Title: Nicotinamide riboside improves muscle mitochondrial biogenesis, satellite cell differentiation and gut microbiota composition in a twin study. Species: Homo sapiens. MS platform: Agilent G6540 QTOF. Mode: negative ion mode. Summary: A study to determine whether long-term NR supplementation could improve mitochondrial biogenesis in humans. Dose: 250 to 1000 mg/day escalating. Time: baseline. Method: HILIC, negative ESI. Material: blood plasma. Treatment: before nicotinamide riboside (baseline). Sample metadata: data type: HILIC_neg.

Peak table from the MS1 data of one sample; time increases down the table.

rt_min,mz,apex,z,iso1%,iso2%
9.17,226.993,9.0e2,-,-,-
9.18,144.991,1.2e3,-,-,-
9.18,537.004,9.6e2,-,-,-
9.18,400.997,8.6e2,-,-,-
9.21,533.004,8.8e2,-,-,-
9.21,649.001,8.4e2,-,-,-
9.21,316.988,8.3e2,-,-,-
9.23,532.994,8.8e2,-,-,-
9.26,555.000,9.0e2,-,-,-
9.26,440.999,8.8e2,-,-,-
9.26,438.993,8.8e2,-,-,-
9.26,584.999,8.2e2,-,-,-
9.27,396.992,8.4e2,-,-,-
9.28,350.991,1.0e3,-,-,-
9.28,408.993,9.9e2,-,-,-
9.28,368.995,8.8e2,-,-,-
9.28,322.992,8.4e2,-,-,-
9.29,308.998,1.2e3,-,-,-
9.29,240.991,8.7e2,-,-,-
9.29,432.993,8.5e2,-,-,-
9.29,472.999,8.5e2,-,-,-
9.29,284.995,8.1e2,-,-,-
9.30,560.996,8.5e2,-,-,-
9.30,600.995,8.3e2,-,-,-
9.31,499.000,8.3e2,-,-,-
9.32,546.998,8.8e2,-,-,-
9.33,374.989,9.0e2,-,-,-
9.33,452.996,8.8e2,-,-,-
9.35,332.998,8.5e2,-,-,-
9.36,356.995,9.8e2,-,-,-
9.36,454.999,8.5e2,-,-,-
9.37,322.997,9.5e2,-,-,-
9.37,368.990,8.1e2,-,-,-
9.38,504.998,1.0e3,-,-,-
9.38,522.996,8.4e2,-,-,-
9.39,648.998,8.1e2,-,-,-
9.40,244.987,1.0e3,-,-,-
9.40,718.999,9.2e2,-,-,-
9.41,320.995,8.4e2,-,-,-
9.42,446.997,8.3e2,-,-,-
